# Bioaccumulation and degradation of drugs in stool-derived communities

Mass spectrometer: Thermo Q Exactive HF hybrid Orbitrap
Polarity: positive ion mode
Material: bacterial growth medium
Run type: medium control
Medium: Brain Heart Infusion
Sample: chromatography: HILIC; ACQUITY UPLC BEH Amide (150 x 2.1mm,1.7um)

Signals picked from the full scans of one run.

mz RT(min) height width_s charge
188.092 2.76 2.4e5 3 -
218.102 2.76 2.3e5 2 -
198.097 2.76 2.3e5 2 -
282.109 2.76 2.3e5 3 -
157.024 2.76 2.0e5 4 -
328.198 2.76 1.9e5 2 -
249.145 2.76 1.9e5 3 -
262.155 2.76 1.8e5 3 -
91.277 2.76 1.8e5 2 -
189.098 2.77 1.5e6 2 -
291.155 2.77 8.3e5 4 -
286.151 2.77 4.8e5 2 -
142.098 2.77 4.4e5 2 -
145.170 2.77 4.2e5 2 -
229.108 2.77 4.1e5 3 -
252.144 2.77 3.4e5 3 -
288.167 2.77 3.3e5 2 -
85.029 2.77 3.3e5 2 -
205.118 2.78 2.3e6 3 1
61.040 2.78 1.8e6 15 -
166.053 2.78 7.2e5 2 -
187.108 2.78 6.7e5 3 -
231.098 2.78 3.2e5 3 -
347.193 2.78 2.6e5 2 -
277.140 2.78 2.1e5 10 -
174.103 2.78 1.7e6 2 -
256.093 2.78 1.4e6 3 1
218.125 2.78 7.9e5 2 -
126.055 2.78 4.5e5 3 -
267.109 2.78 3.5e5 2 -
225.169 2.78 3.1e5 2 -
227.101 2.78 2.7e5 3 -
402.214 2.78 2.0e5 2 -
401.203 2.78 1.8e5 4 -
101.071 2.79 7.8e5 3 -
324.069 2.79 6.2e5 2 -
242.022 2.79 2.7e5 2 -
196.085 2.79 2.1e5 2 -
199.120 2.79 1.8e5 2 -
284.135 2.80 2.6e6 2 1
152.108 2.80 1.8e6 2 -
203.103 2.80 1.6e6 2 -
375.187 2.80 1.5e6 2 1
212.100 2.80 1.3e6 2 -
154.134 2.80 1.1e6 2 -
185.032 2.80 8.5e5 2 -
486.221 2.80 6.5e5 2 -
293.145 2.80 5.8e5 2 -
370.171 2.80 5.1e5 3 -
315.128 2.80 5.1e5 2 -
347.065 2.80 4.5e5 2 -
151.048 2.80 4.4e5 2 -
426.235 2.80 4.0e5 2 -
280.092 2.80 3.9e5 2 -
228.075 2.80 3.4e5 2 -
191.040 2.80 3.3e5 2 -
152.032 2.80 3.2e5 2 -
369.047 2.80 2.9e5 2 -
337.110 2.80 2.2e5 2 -
434.143 2.80 1.9e5 2 -
166.107 2.80 1.8e5 3 -
239.152 2.80 1.8e5 2 -
155.093 2.80 6.2e5 3 -
135.081 2.80 6.2e5 2 -
418.229 2.80 5.8e5 2 -
241.129 2.80 3.4e5 2 -
127.087 2.80 3.2e5 2 -
246.080 2.80 2.2e5 3 -
290.171 2.80 2.2e5 2 -
362.087 2.80 2.0e5 2 -
175.083 2.81 2.4e6 2 -
100.076 2.81 1.5e6 67 -
213.098 2.81 1.3e6 2 1
63.064 2.81 9.1e5 2 -
213.135 2.81 6.6e5 2 -
233.113 2.81 5.4e5 4 -
91.058 2.81 4.4e5 2 -
346.124 2.81 4.2e5 2 -
457.229 2.81 3.3e5 4 -
264.090 2.81 3.3e5 3 -
288.075 2.81 3.0e5 7 -
108.063 2.81 2.8e5 2 -
199.044 2.81 2.5e5 2 -
325.103 2.81 2.3e5 5 -
368.107 2.81 2.1e5 2 -
327.130 2.81 2.1e5 2 -
310.055 2.81 2.0e5 2 -
322.077 2.81 1.8e5 4 -
224.139 2.82 2.3e6 2 1
279.119 2.82 1.7e6 2 1
199.083 2.82 1.7e6 2 -
60.045 2.82 1.3e6 20 -
427.176 2.82 5.6e5 2 -
226.155 2.82 5.2e5 4 -
132.066 2.82 4.9e5 2 -
88.040 2.82 4.9e5 2 -
70.066 2.82 3.8e5 7 -
235.104 2.82 3.7e5 2 -
261.145 2.82 3.3e5 2 -
251.100 2.82 3.1e5 3 -
208.082 2.82 3.0e5 2 -
160.146 2.82 2.6e5 2 -
172.072 2.82 2.6e5 2 -
83.050 2.82 2.4e5 2 -
388.160 2.82 2.1e5 4 -
289.103 2.82 2.0e5 2 -
275.124 2.82 2.0e5 2 -
333.166 2.82 1.7e5 2 -
148.060 2.82 1.4e6 2 -
133.069 2.82 1.3e6 2 -
286.140 2.82 1.3e6 3 1
155.043 2.82 1.1e6 2 -
190.071 2.82 5.0e5 2 -
385.129 2.82 4.1e5 2 -
293.134 2.82 4.0e5 2 -
87.056 2.82 3.7e5 2 -
274.023 2.82 3.6e5 2 -
320.134 2.82 2.8e5 3 -
116.034 2.82 2.8e5 2 -
177.025 2.82 2.5e5 2 -
194.114 2.82 2.3e5 2 -
326.145 2.82 2.3e5 8 -
86.057 2.82 2.1e5 2 -
290.135 2.82 1.9e5 2 -
305.128 2.82 1.7e5 2 -
87.064 2.83 5.2e5 2 -
105.074 2.83 3.6e5 2 -
189.087 2.83 3.3e5 2 -
150.073 2.83 3.1e5 2 -
267.085 2.83 3.1e5 2 -
217.155 2.84 1.0e6 2 -
251.111 2.84 9.5e5 2 -
239.139 2.84 7.2e5 5 1
198.085 2.84 5.0e5 2 -
198.049 2.84 4.1e5 2 -
189.173 2.84 3.2e5 2 -
207.097 2.84 2.4e5 2 -
172.153 2.84 1.7e5 5 -
116.071 2.84 9.0e5 3 -
212.005 2.84 5.4e5 2 -
212.139 2.84 4.3e5 2 -
164.092 2.84 4.3e5 2 -
228.171 2.84 2.9e5 2 -
360.150 2.85 2.3e6 3 1
172.108 2.85 1.1e6 2 -
158.129 2.85 8.1e5 3 -
225.132 2.85 6.3e5 3 -
232.129 2.85 5.6e5 3 -
202.341 2.85 3.0e5 2 -
71.061 2.85 2.9e5 2 -
88.087 2.85 2.3e5 3 -
161.165 2.85 2.3e5 2 -
310.113 2.86 1.7e6 3 1
261.108 2.86 9.0e5 3 1
332.095 2.86 7.2e5 3 -
292.103 2.86 3.5e5 3 -
325.113 2.86 3.2e5 3 -
274.092 2.86 3.0e5 3 -
707.222 2.86 2.7e5 3 -
365.174 2.86 2.2e6 3 1
141.000 2.86 5.2e5 19 -
117.091 2.86 2.0e5 10 -
214.077 2.86 1.8e5 3 -
356.155 2.87 5.4e5 2 -
343.124 2.87 5.0e5 3 -
307.125 2.87 3.8e5 2 -
252.108 2.87 2.6e5 5 -
174.160 2.87 2.3e5 3 -
342.166 2.87 2.2e5 2 -
254.150 2.87 1.7e5 5 -
218.114 2.88 1.3e6 2 -
245.113 2.88 9.4e5 6 -
349.110 2.88 5.9e5 2 -
335.192 2.88 5.6e5 2 -
286.103 2.88 5.0e5 2 -
291.069 2.88 4.4e5 2 -
297.156 2.88 3.5e5 2 -
348.070 2.88 3.5e5 4 -
286.113 2.88 3.4e5 2 -
223.144 2.88 3.0e5 3 -
214.119 2.88 2.4e5 3 -
180.032 2.88 2.0e5 2 -
314.135 2.88 1.8e5 2 -
329.157 2.88 1.8e5 2 -
172.072 2.88 1.8e5 2 -
194.066 2.88 7.0e5 2 -
206.152 2.88 6.3e5 2 2
320.218 2.88 4.6e5 2 -
274.103 2.88 3.9e5 2 -
283.042 2.88 3.3e5 2 -
304.173 2.88 3.3e5 2 -
176.055 2.88 2.4e5 2 -
256.093 2.88 2.3e5 2 -
312.129 2.88 2.1e5 8 -
214.647 2.88 1.7e5 2 -
224.139 2.89 1.0e6 2 -
231.098 2.89 9.5e5 2 -
185.128 2.89 8.8e5 2 -
369.250 2.89 6.3e5 2 -
208.100 2.89 4.6e5 2 -
168.077 2.89 3.8e5 3 -
258.108 2.89 2.0e5 2 -
224.124 2.90 4.0e5 2 -
176.141 2.90 3.5e5 2 -
130.123 2.90 3.0e5 2 -
255.134 2.90 3.0e5 2 -
242.077 2.90 2.5e5 2 -
527.158 2.90 2.1e5 2 -
257.113 2.90 2.0e5 2 -
206.114 2.90 1.9e5 2 -
288.191 2.90 1.8e5 2 -
197.126 2.90 1.8e5 2 -
126.091 2.90 1.7e5 4 -
159.969 2.90 1.7e5 17 -
246.181 2.91 2.4e6 2 1
209.128 2.91 2.4e6 3 1
130.086 2.91 2.3e6 3 1
84.081 2.91 9.6e5 3 -
285.156 2.91 4.6e5 2 -
270.101 2.91 2.7e5 3 -
144.138 2.91 2.4e5 2 -
192.074 2.91 1.5e6 3 -
190.157 2.91 7.9e5 2 -
259.140 2.91 7.7e5 2 -
302.054 2.91 7.4e5 2 -
238.038 2.91 7.0e5 2 -
205.081 2.91 6.6e5 2 -
298.176 2.91 3.3e5 2 -
184.073 2.91 2.5e5 3 -
299.171 2.91 2.4e5 2 -
270.017 2.91 2.4e5 3 -
244.166 2.91 2.4e5 2 -
161.129 2.92 2.4e6 3 1
159.611 2.92 5.9e5 2 -
242.642 2.92 5.2e5 2 -
243.098 2.92 2.4e5 3 -
184.108 2.93 1.7e6 2 -
309.129 2.93 1.5e6 2 -
238.092 2.93 1.5e6 2 -
417.198 2.93 5.2e5 3 -
174.087 2.93 5.1e5 2 -
278.123 2.93 4.3e5 3 -
242.015 2.93 4.0e5 3 -
106.050 2.93 3.6e5 2 -
134.045 2.93 3.2e5 2 -
226.119 2.93 3.1e5 3 -
220.081 2.93 2.9e5 2 -
126.103 2.93 1.1e6 1 -
149.056 2.93 8.6e5 2 -
288.119 2.93 7.7e5 3 -
337.143 2.93 5.9e5 2 -
321.202 2.93 2.5e5 3 -
82.053 2.93 2.0e5 2 -
286.176 2.94 1.4e6 3 1
188.116 2.94 4.3e5 2 -
255.145 2.94 4.2e5 3 -
191.139 2.94 3.3e5 3 -
375.224 2.94 2.9e5 2 -
96.068 2.95 2.4e6 3 -
126.103 2.95 2.2e6 2 -
109.076 2.95 1.5e6 4 1
97.076 2.95 6.4e5 3 -
170.716 2.95 5.5e5 3 -
169.472 2.95 5.1e5 2 -
81.046 2.95 3.5e5 3 -
339.178 2.95 2.3e6 2 -
95.061 2.95 1.6e6 3 -
83.061 2.95 7.6e5 5 -
153.066 2.95 4.0e5 3 -
350.229 2.95 3.5e5 2 -
215.087 2.95 2.1e5 4 -
365.203 2.95 1.7e5 5 -
181.157 2.96 2.4e6 2 -
325.162 2.96 8.0e5 2 -
141.000 2.96 7.4e5 7 -
252.134 2.96 4.8e5 2 -
263.112 2.96 4.3e5 2 -
60.282 2.96 4.2e5 2 -
242.126 2.96 4.1e5 2 -
183.160 2.96 3.3e5 2 -
60.283 2.96 2.8e5 2 -
111.069 2.96 2.6e5 3 -
196.164 2.96 1.9e5 4 -
221.149 2.96 1.9e5 3 -
191.066 2.97 1.4e6 2 -
93.045 2.97 6.2e5 3 -
311.146 2.97 5.1e5 2 -
82.053 2.97 4.9e5 3 -
235.092 2.97 2.9e5 3 -
328.187 2.97 2.9e5 2 -
258.002 2.97 2.6e5 3 -
91.125 2.97 2.2e5 2 -
155.531 2.97 1.9e5 3 -
157.074 2.98 2.4e6 4 1
130.086 2.98 1.4e6 3 -
178.059 2.98 1.2e6 5 -
92.131 2.98 9.7e5 2 -
233.149 2.98 6.8e5 3 -
154.157 2.98 6.5e5 2 -
112.087 2.98 2.3e5 3 -
137.152 2.98 1.7e5 2 -
90.119 2.98 1.9e5 2 -
336.140 2.98 1.8e5 2 -
108.056 2.98 1.7e5 5 -
318.177 2.98 1.7e5 2 -
133.097 2.99 1.0e6 3 -
522.203 2.99 8.4e5 2 -
116.071 2.99 7.9e5 3 -
373.172 2.99 7.9e5 2 1
213.098 2.99 2.8e5 2 -
140.141 2.99 2.7e5 2 -
268.103 2.99 2.6e5 2 -
527.158 2.99 2.5e5 2 -
177.145 2.99 2.5e5 3 -
156.625 2.99 2.5e5 4 -
351.213 2.99 1.9e5 3 -
184.986 3.00 7.6e5 5 -
247.140 3.00 6.2e5 3 -
156.043 3.00 5.0e5 3 -
262.103 3.00 4.0e5 2 -
204.134 3.00 3.8e5 2 -
186.981 3.00 3.4e5 5 -
139.988 3.00 2.8e5 4 -
249.072 3.00 2.8e5 3 -
115.087 3.00 2.1e5 3 -
387.187 3.00 1.9e5 2 -
219.134 3.00 1.1e6 3 -
316.150 3.00 4.5e5 4 -
319.161 3.00 3.1e5 3 -
236.957 3.00 2.4e5 3 -
359.156 3.00 1.7e5 2 -
221.077 3.01 1.2e6 3 -
287.205 3.01 8.5e5 3 -
323.108 3.01 2.5e5 3 -
97.040 3.01 1.8e5 18 -
399.145 3.02 1.1e6 3 1
374.129 3.02 3.7e5 2 -
291.907 3.02 2.2e5 3 -
265.140 3.02 1.7e5 2 -
248.088 3.03 6.4e5 2 1
293.171 3.03 4.2e5 3 -
301.221 3.03 3.0e5 3 -
163.108 3.03 2.8e5 2 -
652.266 3.03 1.9e5 2 -
205.118 3.03 5.3e5 2 -
255.047 3.03 2.9e5 3 -
234.956 3.03 2.7e5 4 -
232.140 3.03 2.7e5 2 -
657.222 3.03 2.0e5 2 -
288.167 3.03 1.7e5 3 -
309.166 3.04 2.6e6 2 1
271.104 3.04 2.2e6 2 1
262.140 3.04 1.7e6 2 1
288.119 3.04 6.2e5 3 -
317.216 3.04 4.8e5 2 -
403.182 3.04 4.4e5 3 1
332.145 3.04 3.8e5 2 -
284.122 3.04 2.5e5 2 -
417.162 3.04 2.3e5 2 -
142.948 3.04 2.2e5 3 -
223.075 3.05 4.0e5 2 -
295.150 3.05 3.9e5 2 -
298.187 3.05 3.3e5 2 -
129.066 3.05 2.1e5 5 -
174.087 3.05 7.8e5 8 -
308.109 3.05 3.8e5 3 -
222.097 3.05 3.0e5 4 -
291.130 3.05 2.5e5 3 -
399.162 3.05 2.3e5 3 -
147.076 3.05 2.1e5 8 -
278.124 3.05 1.9e5 2 -
279.119 3.05 1.8e5 4 -
284.080 3.05 1.7e5 4 -
118.065 3.06 1.5e6 30 -
241.031 3.06 7.1e5 2 -
252.071 3.06 5.9e5 5 -
209.059 3.06 4.0e5 2 -
178.071 3.06 2.5e5 5 -
192.050 3.06 1.7e5 4 -
133.028 3.07 1.4e6 2 -
465.926 3.07 8.4e5 3 1
248.022 3.07 7.8e5 3 -
695.914 3.07 3.8e5 2 1
230.995 3.07 3.4e5 2 -
363.016 3.07 3.0e5 2 -
593.004 3.07 2.5e5 2 -
391.959 3.07 2.2e5 4 -
478.010 3.07 2.0e5 2 -
202.997 3.08 1.5e6 2 1
221.008 3.08 7.7e5 2 -
276.965 3.08 6.4e5 4 1
244.024 3.08 5.7e5 2 1
155.030 3.08 4.6e5 3 -
123.040 3.08 4.4e5 3 -
94.045 3.08 4.1e5 3 -
350.932 3.08 3.8e5 3 -
580.920 3.08 3.6e5 2 1
82.537 3.08 3.0e5 3 -
192.062 3.08 3.0e5 4 -
368.942 3.08 2.7e5 4 -
